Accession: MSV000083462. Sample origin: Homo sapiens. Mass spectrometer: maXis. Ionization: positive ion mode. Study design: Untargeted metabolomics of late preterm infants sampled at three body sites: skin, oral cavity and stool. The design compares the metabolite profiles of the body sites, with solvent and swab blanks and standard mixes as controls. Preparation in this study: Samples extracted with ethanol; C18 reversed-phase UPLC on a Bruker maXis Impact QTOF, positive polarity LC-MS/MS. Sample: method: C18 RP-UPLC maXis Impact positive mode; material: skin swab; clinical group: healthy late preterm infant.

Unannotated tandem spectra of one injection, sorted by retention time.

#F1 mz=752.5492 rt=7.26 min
749.4805 15
749.5236 19
752.5485 999

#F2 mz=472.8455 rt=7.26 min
71.0890 294
85.1036 345
89.0623 861
124.0823 329
133.0900 999
144.0837 439
163.0361 238
166.0989 238
177.1182 708
223.0715 247
233.0768 285
251.0922 736
277.1138 238
289.1736 379
295.1367 238
321.1297 313
333.1988 342
449.1833 276
450.3045 495
470.3042 363
471.3112 342

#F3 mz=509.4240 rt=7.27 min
71.0874 25
85.1017 29
89.0613 157
133.0903 223
134.0931 24
135.0935 23
144.0825 29
166.0984 25
177.1191 63
289.1739 34
333.1990 73
375.2184 34
377.2247 23
399.2830 22
419.2401 28
421.2442 24
433.2104 39
507.2518 23
507.3486 999

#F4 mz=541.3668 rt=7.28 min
89.0626 29
124.0844 5
127.1521 5
133.0903 52
144.0813 12
166.0962 9
177.1175 24
188.1077 9
221.1490 5
251.0935 9
333.2015 14
377.2378 6
433.2117 8
451.2367 6
516.3356 8
525.3077 6
538.3561 110
538.8586 66
539.3643 27
541.3652 999

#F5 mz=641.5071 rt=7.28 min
71.0878 54
85.1035 99
87.0425 39
89.0629 384
90.0647 38
99.1209 51
111.1205 44
113.1350 55
117.0959 73
121.0703 38
127.1520 68
133.0898 999
134.0940 62
177.1201 366
183.2169 83
221.1460 89
222.1478 28
227.2472 42
315.2994 39
415.2814 46
428.2843 31
459.3011 50
472.3161 82
472.8160 46
638.4203 42
639.4297 411
639.9124 78
641.4993 31

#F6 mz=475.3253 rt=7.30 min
85.1031 17
89.0623 53
102.0710 20
124.0853 14
133.0907 79
144.0790 16
177.1198 22
207.0627 11
218.1018 11
221.1448 11
227.1101 12
233.0805 13
251.0898 28
277.1062 18
289.1734 19
333.1982 16
375.2126 14
377.2314 14
433.2056 12
449.1812 27
450.2968 13
450.8038 18
451.2074 12
472.3140 268
472.8166 179
473.3634 310
475.3240 999

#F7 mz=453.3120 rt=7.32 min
73.0305 17
89.0626 138
102.0708 20
124.0845 21
133.0907 122
134.0950 13
144.0816 16
177.1191 64
181.0463 16
207.0599 23
233.0816 30
249.1296 13
251.0895 34
262.1414 13
277.1060 49
296.2029 22
321.1333 21
333.2017 17
341.2453 13
365.1605 22
375.2131 13
428.2826 32
428.7907 36
450.3020 483
450.8033 446
451.3035 112
451.8091 41
453.3104 999

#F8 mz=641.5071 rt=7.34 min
85.1040 121
87.0459 51
89.0626 467
90.0634 47
99.1195 68
111.1192 77
113.1362 53
127.1534 86
133.0901 999
134.0955 56
141.1718 59
161.1234 36
175.1006 34
177.1187 460
178.1224 34
183.2176 137
221.1464 129
271.2720 55
315.2995 37
327.2153 33
371.2435 38
406.2755 51
459.2998 52
472.3152 75
638.3992 56
638.4382 55
639.4272 143
641.5013 49

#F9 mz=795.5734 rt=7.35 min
133.0897 5
795.5731 999

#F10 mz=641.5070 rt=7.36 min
71.0882 49
85.1027 81
87.0464 41
89.0623 478
99.1193 35
113.1347 88
117.0936 81
125.1365 29
127.1513 62
133.0904 999
134.0937 87
141.1689 31
175.1042 29
177.1186 454
183.2184 153
221.1480 78
227.2440 54
315.3013 49
327.2095 31
362.2448 49
384.2632 32
406.2766 50
459.2957 63
472.3135 50
607.3782 27
638.3922 41
638.4409 50
639.4313 72

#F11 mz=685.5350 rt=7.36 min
71.0873 51
85.1035 117
87.0462 36
89.0618 521
90.0649 50
99.1172 46
111.1207 36
113.1357 64
117.0953 55
127.1519 101
131.0758 86
133.0905 999
134.0922 94
141.1705 44
161.1237 51
175.1018 40
177.1183 606
178.1214 54
183.2172 179
221.1451 71
227.2460 84
265.1759 50
271.2731 57
385.1914 38
503.3258 68
682.4282 57
682.4654 47
683.4320 46

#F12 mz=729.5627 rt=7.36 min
71.0874 38
85.1039 74
87.0467 37
89.0620 380
113.1357 54
117.0936 124
127.1518 96
131.0742 54
133.0908 999
134.0936 61
141.1676 44
161.1220 34
175.1050 45
177.1192 494
178.1232 58
183.2187 133
184.2213 33
221.1479 112
227.2457 43
265.1743 37
271.2763 77
309.2078 29
315.3007 61
384.2578 37
467.3883 48
547.3522 31
726.4739 32
727.4877 32

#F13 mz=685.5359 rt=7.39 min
71.0879 37
85.1032 103
87.0459 42
89.0625 465
99.1212 50
111.1218 45
113.1369 60
117.0958 85
127.1521 63
133.0906 999
134.0929 50
141.1702 55
175.1019 43
177.1190 466
178.1228 41
183.2185 158
221.1466 106
227.2468 39
265.1738 38
271.2721 47
315.3014 50
362.2484 79
384.2604 49
385.1924 42
503.3290 68
682.4693 51
683.4506 41
685.5359 46

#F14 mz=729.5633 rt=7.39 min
85.1046 81
87.0473 42
89.0624 486
97.1045 36
99.1216 34
113.1359 96
117.0955 96
127.1517 72
131.0758 81
133.0905 999
134.0941 90
161.1237 39
175.1040 53
177.1186 523
178.1240 42
183.2176 192
221.1461 89
227.2464 63
265.1756 54
271.2721 88
315.3010 59
467.3858 34
663.4814 38
695.4238 32
697.4210 32
726.4855 45
727.4852 27
729.5707 51

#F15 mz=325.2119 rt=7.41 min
149.0611 20
162.9964 22
178.9979 19
205.0227 22
251.0552 23
269.1452 101
295.0801 36
325.2122 999

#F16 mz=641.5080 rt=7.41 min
85.1043 104
87.0461 47
89.0620 531
113.1357 61
117.0939 90
127.1525 81
131.0771 43
133.0905 999
134.0937 81
141.1686 48
177.1197 465
178.1239 60
183.2182 165
221.1473 124
227.2463 53
271.2708 34
315.3046 41
325.2118 811
326.2149 185
327.2162 39
337.1188 519
338.1228 127
340.2349 40
384.2589 38
415.2689 42
459.3012 50
638.4436 48
641.5098 37

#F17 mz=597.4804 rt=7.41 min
71.0870 67
85.1036 112
87.0467 49
89.0626 553
90.0658 29
97.1049 31
111.1204 29
113.1361 58
117.0938 55
127.1526 81
133.0907 999
134.0945 69
177.1196 508
178.1234 50
183.2174 160
221.1458 73
227.2467 32
271.2725 33
283.1868 27
315.2994 43
318.2181 50
318.7189 31
340.2332 46
362.7445 27
371.2423 37
384.2571 73
415.2680 57
597.4818 29

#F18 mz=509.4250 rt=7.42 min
71.0886 46
83.0856 30
85.1037 141
89.0626 545
90.0656 45
97.1045 33
99.1187 39
113.1359 45
117.0944 66
127.1544 56
131.0724 29
133.0908 999
134.0929 74
177.1193 274
183.2183 79
227.2445 29
239.1597 60
271.2758 31
274.1894 57
283.1871 72
296.2054 210
296.7073 87
327.2116 77
328.2174 32
340.2343 47
377.2295 41
441.1635 29
507.3504 46

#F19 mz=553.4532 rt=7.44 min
71.0888 38
85.1034 166
87.0473 45
89.0622 657
97.1047 50
99.1207 52
107.0757 39
113.1364 59
117.0955 70
127.1532 75
131.0749 35
133.0903 999
134.0958 64
141.1690 39
177.1195 425
178.1214 45
183.2178 94
221.1467 49
227.2497 33
271.2760 62
296.2014 35
318.2166 63
327.2140 39
340.2327 619
340.7343 190
341.2410 44
371.2424 77
509.4275 32

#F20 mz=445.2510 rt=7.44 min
179.0752 30
259.0453 25
315.1095 36
333.1214 24
389.1862 51
443.3524 999
445.2506 110

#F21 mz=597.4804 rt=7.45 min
71.0889 47
85.1041 148
87.0473 35
89.0627 572
99.1188 43
111.1209 32
113.1370 49
117.0967 84
127.1534 75
133.0909 999
134.0938 70
141.1668 43
175.1027 41
177.1187 400
178.1233 41
183.2184 145
221.1472 87
227.2465 51
271.2751 40
283.1868 34
318.2204 40
340.2324 34
371.2411 38
384.2612 304
384.7619 112
415.2715 64
553.4587 34
597.4847 34

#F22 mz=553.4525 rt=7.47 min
71.0869 81
85.1038 118
89.0621 583
99.1188 32
107.0753 31
111.1210 28
113.1367 64
117.0942 53
127.1528 58
133.0909 999
134.0937 47
177.1197 381
178.1244 24
183.2185 174
221.1468 54
227.2479 25
239.1625 26
271.2726 25
296.2054 44
318.2225 67
327.2146 60
340.2335 358
340.7370 120
371.2433 81
384.2606 43
509.4164 31
518.3242 25
553.4509 28

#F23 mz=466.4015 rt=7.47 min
71.0869 160
85.1038 181
86.1070 33
87.0465 38
89.0625 921
99.1193 49
107.0745 39
111.1209 34
127.1516 61
133.0904 999
134.0947 81
141.1694 40
152.9993 124
161.0704 88
162.9840 120
177.1191 326
178.1212 76
180.9971 502
183.2203 44
195.1299 112
199.0087 75
237.0623 60
239.1572 127
252.1782 282
283.1872 196
289.1700 35
293.1257 45
377.2301 38

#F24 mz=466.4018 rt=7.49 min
71.0878 95
85.1034 193
89.0631 807
90.0662 48
107.0732 37
111.1201 42
117.0908 48
127.1544 59
133.0902 999
134.0930 40
151.1041 38
152.9991 50
161.0709 86
162.9843 73
177.1181 359
180.9964 318
183.2164 68
195.1304 96
199.0110 94
221.1481 58
237.0572 41
239.1565 38
252.1774 122
283.1873 146
284.1899 38
321.1359 36
421.3734 35
463.3162 35

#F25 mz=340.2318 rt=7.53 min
105.0366 188
161.0704 121
163.0344 79
163.0812 193
174.0800 45
181.0441 58
183.0855 109
189.0505 54
205.1002 69
207.0631 259
208.0676 29
225.0741 44
227.1138 138
233.0793 199
249.1295 98
251.0903 386
252.0924 35
259.0941 29
274.1947 30
277.1058 210
296.2053 49
298.2843 98
303.1174 48
318.2187 97
318.7166 52
321.1361 93
338.1229 40
340.2336 999

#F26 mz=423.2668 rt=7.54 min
89.0619 30
133.0898 29
134.9891 117
153.0000 501
162.9853 345
180.9966 999
182.0002 45
199.0074 157
237.0620 41

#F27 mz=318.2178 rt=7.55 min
105.0355 135
106.0417 57
119.0064 37
137.0173 42
139.0524 49
148.0641 84
149.0661 333
150.0658 171
151.0733 44
161.0713 229
163.0335 152
181.0442 121
183.0844 180
189.0511 114
205.0966 122
207.0626 352
208.0653 40
225.0725 63
227.1125 175
233.0796 255
251.0887 485
252.1784 69
274.1956 42
277.1064 341
278.1101 71
296.2033 200
303.1244 45
318.2185 999

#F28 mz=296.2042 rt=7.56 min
100.9929 68
119.0053 81
137.0161 57
139.0558 75
145.0234 161
161.0712 430
163.0345 280
181.0455 319
183.0847 434
189.0524 108
205.0401 45
205.0981 345
207.0624 513
225.0740 230
233.0778 344
251.0892 621
252.0932 76
274.1898 151
275.2050 53
277.1071 458
278.1077 62
296.2030 999

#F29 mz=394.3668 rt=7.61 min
71.0895 235
85.1013 158
89.0622 694
133.0921 999
151.1020 441
161.0679 129
195.1302 829
295.0725 144
377.3360 211
392.2772 127

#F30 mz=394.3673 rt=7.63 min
85.1014 201
89.0623 959
133.0891 999
134.0940 198
151.1033 263
177.1150 186
195.1301 752
230.1582 118
377.3471 189

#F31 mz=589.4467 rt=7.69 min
547.3693 8
587.4245 30
589.4466 999

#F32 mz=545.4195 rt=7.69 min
329.2267 5
337.1210 24
487.3773 6
543.4048 39
545.4189 999

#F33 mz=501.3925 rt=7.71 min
209.0924 6
415.1973 22
433.2067 25
441.3363 9
443.3477 7
451.2176 13
459.3180 7
498.3005 18
499.2931 12
499.3902 111
501.3924 999

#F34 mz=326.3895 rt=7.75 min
184.2114 22
186.1899 14
186.2285 180
187.2309 21
326.3892 999

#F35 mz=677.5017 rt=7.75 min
337.1158 155
338.1198 26
365.1486 256
366.1524 51
631.4158 8
675.4788 13
677.5023 999

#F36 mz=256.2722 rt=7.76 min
88.0770 101
116.1121 57
256.2721 999

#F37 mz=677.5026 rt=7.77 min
337.1160 132
338.1208 21
339.1192 7
365.1487 301
366.1523 65
367.1509 9
675.4526 7
677.5019 999

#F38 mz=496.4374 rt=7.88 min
89.0618 779
109.1044 661
133.0873 999
147.1215 914

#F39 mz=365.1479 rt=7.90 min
243.1089 54
365.1460 999

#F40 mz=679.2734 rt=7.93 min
337.1143 507
338.1173 117
365.1469 999
366.1514 237
367.1552 37
677.5015 759

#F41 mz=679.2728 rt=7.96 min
337.1158 402
338.1187 96
365.0703 24
365.1481 999
366.1509 235
367.1535 24
677.5011 862

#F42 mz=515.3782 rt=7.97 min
397.2859 82
415.2951 64
513.3770 316
515.3765 999

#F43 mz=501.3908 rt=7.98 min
415.1946 21
416.2009 6
433.2031 40
434.2069 7
451.2149 13
498.3771 8
499.3910 247
501.3925 999

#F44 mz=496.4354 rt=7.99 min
89.0618 474
133.0898 657
181.0024 236
439.2090 342
493.3397 999
494.3463 902

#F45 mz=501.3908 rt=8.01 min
415.1954 30
433.2072 32
434.2107 15
451.2207 27
498.3371 11
498.3751 17
499.2777 12
499.3908 329
501.3907 999

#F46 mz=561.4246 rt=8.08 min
117.0964 35
175.1409 51
251.1322 32
558.4097 39
559.3975 999

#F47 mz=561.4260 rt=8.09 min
117.0939 121
175.1378 38
251.1342 43
558.4217 59
559.3994 999

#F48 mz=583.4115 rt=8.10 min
133.0880 20
267.1642 30
580.3741 25
581.3250 29
581.3716 25
581.4263 36
583.4097 999

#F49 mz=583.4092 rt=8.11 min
89.0617 23
133.0863 24
267.1651 19
385.1823 18
580.4027 47
580.8952 17
581.4067 30
583.4088 999

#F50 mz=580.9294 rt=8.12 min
175.1369 356
267.1593 377
283.1651 336
337.1147 487
577.4342 360
577.8963 430
579.3531 999

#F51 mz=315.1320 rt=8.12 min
105.0354 293
106.0386 28
149.0638 999
150.0663 119
